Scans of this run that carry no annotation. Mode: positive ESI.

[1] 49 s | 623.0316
peak_mz: [291.9266,331.9456,351.9509,353.9464,393.9631,413.9720,415.9649,455.9831,475.9910,477.9850,478.9892,540.0038,541.0080,558.0164,623.0316]
intensity: [4,10,6,4,18,10,9,14,18,27,5,85,10,24,100]

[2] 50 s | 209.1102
peak_mz: [110.0691,120.0541,122.0602,134.0710,135.0662,136.0881,137.0872,146.0731,149.0845,150.0881,163.1013,164.1062,191.0979,209.1106]
intensity: [17,3,7,4,7,10,4,6,100,9,91,9,17,79]

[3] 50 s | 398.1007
peak_mz: [103.0261,107.0232,119.0479,120.0541,130.0400,131.0222,131.0443,144.0575,145.0393,148.0527,158.0381,172.0547,173.0572,176.0506,177.0526,190.0655,218.0632,219.0684,222.0584,236.0750,334.0784,352.0931,353.0946]
intensity: [4,3,9,9,100,4,10,6,4,4,7,28,3,73,10,4,52,5,12,6,3,38,4]

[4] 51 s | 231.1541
peak_mz: [69.0372,70.0326,84.9986,86.0665,87.0712,98.9771,116.0435,122.9848,138.9807,141.0007,144.0789,156.9967,159.0100,177.0307,184.9920,203.0068,214.0710,221.0158]
intensity: [6,3,18,100,9,6,20,6,6,5,4,4,9,3,12,4,3,4]

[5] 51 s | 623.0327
peak_mz: [269.9231,289.9315,290.9154,331.9424,351.9503,393.9634,413.9707,415.9669,455.9804,457.9808,475.9911,477.9847,540.0043,541.0085,558.0140,623.0314]
intensity: [4,5,4,8,7,14,9,10,14,5,15,27,87,9,25,100]

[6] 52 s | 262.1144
peak_mz: [69.0374,70.0319,82.0373,85.0585,86.0664,87.0160,88.0091,96.0523,100.0118,102.0268,103.0303,110.0689,114.0289,115.0487,124.0488,128.0453,128.0831,129.0784,132.0060,138.0669,140.0487,142.0626,143.0660,148.0389,156.0788,160.0374,160.0716,170.0965,171.0997,178.0794,184.0762,185.0863,204.0567,216.1054,217.1072,218.0760]
intensity: [10,6,4,4,12,5,4,40,3,34,3,5,9,4,5,21,7,4,3,15,10,98,7,7,11,3,4,100,11,3,30,4,5,83,5,3]

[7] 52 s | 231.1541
peak_mz: [69.0391,70.0326,71.0367,84.9987,85.9951,86.0668,87.0698,98.0300,110.0415,114.0286,116.0445,117.0492,132.0278,141.0000,144.0791,158.0602,159.0112,166.9804,171.0813,172.0788,184.9864,187.1040,203.0036]
intensity: [5,28,3,14,3,92,10,4,5,3,100,4,4,5,3,4,6,7,5,4,3,6,3]

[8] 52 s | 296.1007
peak_mz: [103.0268,107.0224,119.0470,120.0555,130.0402,131.0441,132.0549,144.0569,172.0536,176.0503,204.0832,218.0636,250.0926]
intensity: [9,3,9,8,100,6,3,4,4,30,4,9,19]

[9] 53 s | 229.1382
peak_mz: [69.0370,70.0332,86.0665,110.0440,116.0446,118.0352,125.0314,134.0326,135.0395,139.0512,140.0551,148.0537,149.0334,149.0567,150.0648,158.0602,160.0664,164.0564,165.0587,167.0468,168.0522,171.0825,178.0765,181.0828,196.0912]
intensity: [5,46,62,13,100,4,5,4,4,8,17,4,4,6,7,12,5,12,3,4,8,5,20,5,6]

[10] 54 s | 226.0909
peak_mz: [70.0335,86.0663,91.0251,108.0296,116.0446,117.0314,119.0228,121.0379,124.0266,132.0409,133.0279,134.0354,138.0435,139.0514,140.0540,147.0446,147.0684,148.0289,148.0521,149.0357,149.0606,150.0425,151.0527,163.0535,164.0592,165.0585,167.0491,180.0817,191.0509,193.0774]
intensity: [4,7,3,7,6,6,4,3,22,4,19,13,4,100,8,4,20,13,25,5,32,3,13,34,4,18,34,29,3,6]

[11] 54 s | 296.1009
peak_mz: [103.0261,107.0223,119.0473,120.0543,130.0403,131.0247,131.0447,132.0564,144.0561,172.0547,176.0493,177.0515,204.0842,218.0653,250.0923]
intensity: [11,4,10,7,100,5,8,4,8,3,32,3,4,6,17]

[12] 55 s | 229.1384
peak_mz: [69.0378,70.0331,86.0665,108.0264,110.0442,116.0444,117.0475,125.0306,135.0402,139.0514,140.0546,144.0444,148.0278,148.0524,149.0325,149.0573,150.0630,158.0621,164.0573,166.0608,168.0525,178.0778,181.0844,187.1048]
intensity: [6,40,67,4,4,100,4,5,4,13,17,3,3,4,3,9,10,13,9,4,8,4,7,4]

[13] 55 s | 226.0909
peak_mz: [70.0328,86.0671,103.0265,108.0298,116.0443,117.0298,118.0147,118.0374,119.0228,121.0396,124.0266,132.0419,133.0273,134.0355,138.0423,139.0513,140.0552,147.0446,147.0686,148.0288,148.0521,149.0369,149.0602,150.0340,151.0524,163.0538,164.0583,165.0573,167.0490,180.0813,193.0774]
intensity: [4,7,4,8,13,5,3,4,3,5,23,4,17,16,4,100,7,3,18,12,24,4,39,5,12,42,5,18,35,27,8]

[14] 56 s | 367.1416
peak_mz: [118.0387,129.0766,130.0397,131.0444,132.0558,144.0574,145.0589,146.0366,147.0403,154.0294,156.0584,158.0685,159.0706,160.0560,168.0607,170.0407,170.0746,172.0395,183.0722,184.0561,188.0512,189.0543,202.0671,203.0329,203.0675,212.0501,218.0482,229.0800,230.0637,254.0680,258.0981,276.1100,303.1221,332.1017,349.1288,365.0971]
intensity: [9,5,31,6,16,25,5,77,11,5,31,4,5,4,13,12,6,16,15,7,100,11,5,8,4,4,13,35,6,5,16,10,12,28,6,21]

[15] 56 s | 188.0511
peak_mz: [91.0248,115.0279,116.0331,117.0316,118.0389,119.0421,142.0417,143.0492,144.0564,146.0367,155.0380,170.0388]
intensity: [22,38,7,18,100,6,25,65,24,33,5,11]

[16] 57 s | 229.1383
peak_mz: [69.0372,70.0326,86.0667,87.0690,116.0442,117.0464,121.0500,140.0546,169.0580,211.0713]
intensity: [4,29,61,5,100,5,7,4,3,9]

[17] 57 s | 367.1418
peak_mz: [118.0400,129.0779,130.0402,132.0569,144.0576,146.0366,147.0375,154.0287,156.0564,159.0709,168.0589,170.0422,171.0422,172.0392,182.0378,183.0713,184.0553,185.0882,188.0509,189.0577,200.0390,202.0713,218.0482,229.0802,230.0793,240.0889,258.0959,271.0921,276.1110,303.1215,314.0903,331.1161,332.1013,333.1039,337.1974,365.0968]
intensity: [9,5,44,17,33,83,10,10,33,12,14,10,5,12,5,14,7,5,100,12,11,10,18,43,7,6,16,5,7,13,5,6,20,5,5,12]

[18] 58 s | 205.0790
peak_mz: [91.0248,115.0276,117.0325,118.0389,119.0422,130.0402,132.0562,142.0416,143.0493,144.0569,146.0367,147.0404,155.0380,159.0695,170.0390,188.0510]
intensity: [8,17,12,100,6,15,27,22,41,40,93,7,4,15,19,13]

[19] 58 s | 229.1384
peak_mz: [69.0381,70.0329,72.0485,86.0663,116.0441,117.0474,121.0500,150.0582,163.0630,169.0580,211.0709]
intensity: [4,28,8,59,100,5,19,3,4,11,8]

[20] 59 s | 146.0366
peak_mz: [89.0073,91.0249,92.0284,103.9820,115.0278,116.0312,117.0312,118.0388,123.9895,127.0285,128.0257,129.0307,142.0406,143.0479,144.0556]
intensity: [7,100,12,4,29,11,81,64,3,5,7,3,8,45,40]

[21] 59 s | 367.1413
peak_mz: [118.0378,130.0389,132.0571,142.0388,144.0567,145.0621,146.0375,156.0581,157.0637,159.0686,160.0529,168.0609,170.0378,172.0397,178.0519,183.0742,184.0547,188.0509,189.0538,200.0386,202.0662,203.0335,205.0779,206.0542,210.0699,218.0482,229.0806,230.0643,249.0491,258.0975,276.1099,303.1244,331.1162,332.1023,349.1374,365.0940]
intensity: [6,33,6,7,42,10,88,46,7,7,10,14,17,7,15,16,8,100,24,9,19,7,6,7,8,18,34,11,7,13,17,9,10,27,11,19]

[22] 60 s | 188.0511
peak_mz: [91.0249,115.0277,116.0325,117.0315,118.0388,119.0424,142.0414,143.0492,144.0565,146.0367,155.0381,170.0391]
intensity: [23,39,8,19,100,8,24,66,25,30,5,9]

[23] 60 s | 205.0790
peak_mz: [91.0249,115.0277,117.0327,118.0390,119.0424,130.0403,132.0562,142.0414,143.0492,144.0570,145.0604,146.0367,147.0402,155.0376,159.0695,170.0390,188.0509]
intensity: [8,18,11,100,6,15,27,22,41,42,3,94,6,4,15,20,14]

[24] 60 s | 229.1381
peak_mz: [69.0372,70.0328,72.0487,86.0663,116.0446,121.0503,122.0554,135.0661,150.0565,169.0586,170.0616,211.0706]
intensity: [4,23,5,71,100,44,4,3,4,27,4,16]

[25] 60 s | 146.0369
peak_mz: [89.0088,90.0158,91.0247,92.0291,115.0266,116.0347,117.0319,118.0381,119.0422,123.9901,142.0414,143.0498,144.0560]
intensity: [9,6,100,7,16,7,53,59,15,3,6,25,36]

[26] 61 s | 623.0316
peak_mz: [289.9315,331.9424,351.9502,393.9634,395.9601,413.9706,415.9670,455.9823,457.9780,475.9892,477.9836,540.0034,541.0030,558.0143,623.0312]
intensity: [4,9,5,16,4,9,8,12,5,18,27,79,11,23,100]

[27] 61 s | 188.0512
peak_mz: [91.0250,115.0280,116.0341,117.0323,118.0391,119.0429,142.0413,143.0494,144.0573,146.0367,155.0374,170.0395]
intensity: [21,41,7,17,100,6,25,64,25,32,4,11]

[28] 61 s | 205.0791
peak_mz: [91.0251,115.0281,117.0328,118.0390,119.0424,130.0401,132.0562,142.0414,143.0491,144.0570,146.0367,147.0404,155.0375,159.0698,170.0391,188.0509]
intensity: [7,18,13,100,5,17,29,22,42,41,92,5,3,15,19,14]

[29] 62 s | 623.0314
peak_mz: [289.9310,291.9297,331.9431,351.9531,353.9454,393.9629,413.9713,415.9655,455.9820,457.9836,475.9908,477.9862,540.0038,541.0062,558.0156,559.0179,623.0317]
intensity: [5,4,8,8,4,17,11,11,17,4,18,32,92,10,30,4,100]

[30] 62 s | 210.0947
peak_mz: [91.0248,95.0199,105.0075,105.0423,106.0372,110.0691,121.0387,131.0470,132.0548,135.0653,137.0834,149.0365,150.0674,159.0140,163.1011,164.1062,168.0679]
intensity: [12,4,8,10,4,4,100,3,4,3,5,16,11,5,32,3,4]

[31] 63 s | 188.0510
peak_mz: [91.0247,115.0277,116.0330,117.0318,118.0390,119.0416,142.0410,143.0492,144.0570,146.0364,147.0393,155.0377,170.0378]
intensity: [30,42,9,17,100,7,24,67,22,25,4,3,8]

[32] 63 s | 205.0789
peak_mz: [91.0246,115.0275,117.0317,118.0388,119.0425,130.0402,132.0560,142.0416,143.0494,144.0568,146.0368,147.0394,155.0378,159.0697,170.0395,188.0513]
intensity: [8,17,11,100,6,16,27,17,45,37,82,6,4,13,17,16]

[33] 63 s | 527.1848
peak_mz: [127.0134,130.0397,144.0577,145.0265,156.0587,160.0549,170.0399,184.0566,188.0513,197.0648,202.0705,214.0687,228.0487,229.0806,230.0653,231.0676,238.0707,247.0914,248.0943,256.0829,257.0855,270.0850,274.0935,275.1015,284.0812,292.1045,302.0910,329.1017,330.0883,347.1150,348.0979,349.1054,365.1248,366.1281,454.1673,527.1886]
intensity: [16,15,21,13,32,16,16,25,33,12,12,28,49,41,100,11,16,61,11,55,14,15,63,13,9,48,10,30,33,50,42,11,95,17,22,27]

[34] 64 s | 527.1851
peak_mz: [84.9985,130.0396,144.0570,145.0261,156.0587,160.0531,170.0391,184.0561,188.0512,197.0650,202.0677,214.0703,215.0668,228.0489,229.0801,230.0652,231.0681,238.0712,247.0925,248.0955,256.0826,257.0850,270.0860,274.0934,275.0952,292.1063,329.1026,330.0878,331.0885,347.1130,348.1003,349.1022,365.1247,366.1264,454.1682,527.1833]
intensity: [16,21,36,15,55,16,20,32,56,17,21,23,17,72,58,100,17,14,61,14,63,21,16,89,18,44,26,38,13,65,42,17,90,19,18,25]

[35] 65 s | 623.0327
peak_mz: [289.9323,331.9449,351.9503,393.9639,413.9714,415.9679,455.9822,475.9889,477.9848,540.0031,541.0052,558.0143,559.0198,623.0304]
intensity: [4,6,4,14,12,12,14,14,32,85,9,27,4,100]

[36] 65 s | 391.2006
peak_mz: [86.0644,98.0695,116.0437,126.0301,164.0853,170.0977,194.0998,195.0573,196.1134,210.0982,212.1109,214.1202,216.1064,229.1400,230.1226,231.1253,242.0870,248.1338,307.1544,308.1567,309.1705,337.1587,355.1789,356.1823,373.1916]
intensity: [3,3,14,4,11,4,8,4,4,4,21,4,5,6,100,11,4,11,30,7,6,4,25,6,12]

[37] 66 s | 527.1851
peak_mz: [84.9979,127.0138,130.0398,144.0576,145.0256,156.0589,160.0538,170.0388,184.0561,186.0712,188.0506,197.0646,202.0684,210.0736,214.0696,215.0648,228.0486,229.0815,230.0652,231.0701,238.0696,247.0922,256.0822,270.0855,274.0940,275.0975,292.1067,329.1020,330.0880,331.0921,347.1154,348.1001,365.1243,366.1271,454.1638,527.1849]
intensity: [12,19,22,27,15,32,11,21,37,12,47,14,24,15,19,12,60,55,100,14,16,65,66,15,81,15,36,18,54,13,52,40,88,16,21,22]

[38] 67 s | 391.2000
peak_mz: [86.0669,116.0444,164.0852,194.0597,196.1154,212.1099,213.1154,216.1031,229.1385,230.1227,231.1246,242.0869,248.1339,307.1535,308.1534,309.1673,337.1682,355.1766,356.1841,373.1876]
intensity: [5,8,14,4,3,20,4,5,6,100,9,5,5,25,3,5,4,20,7,6]

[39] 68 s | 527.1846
peak_mz: [84.9986,127.0134,130.0391,144.0568,156.0583,170.0387,172.0544,182.0392,184.0555,188.0515,202.0673,214.0701,228.0509,229.0800,230.0657,231.0670,238.0680,242.0650,247.0922,256.0833,257.0865,270.0875,271.0933,274.0937,275.0982,290.0880,292.1068,312.0747,329.1018,330.0883,347.1148,348.1014,365.1242,366.1296,454.1633,527.1849]
intensity: [14,22,20,38,34,13,14,17,24,64,17,21,40,57,100,12,13,12,42,54,14,17,11,81,16,11,37,11,16,52,61,43,89,22,19,18]

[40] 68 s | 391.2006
peak_mz: [116.0455,128.0813,164.0865,184.0770,194.0986,212.1107,229.1370,230.1223,231.1262,242.0863,248.1321,307.1540,308.1552,355.1759,356.1769,373.1898]
intensity: [7,4,6,5,5,14,8,100,14,7,6,29,6,32,3,6]

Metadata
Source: Cortinarius alboviolaceus
MS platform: impact HD
Study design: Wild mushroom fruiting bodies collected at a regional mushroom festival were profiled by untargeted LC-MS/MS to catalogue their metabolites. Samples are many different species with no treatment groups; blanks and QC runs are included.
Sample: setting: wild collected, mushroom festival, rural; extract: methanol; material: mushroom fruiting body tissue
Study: Mount Pisgah Mushrooms 2019 Samples
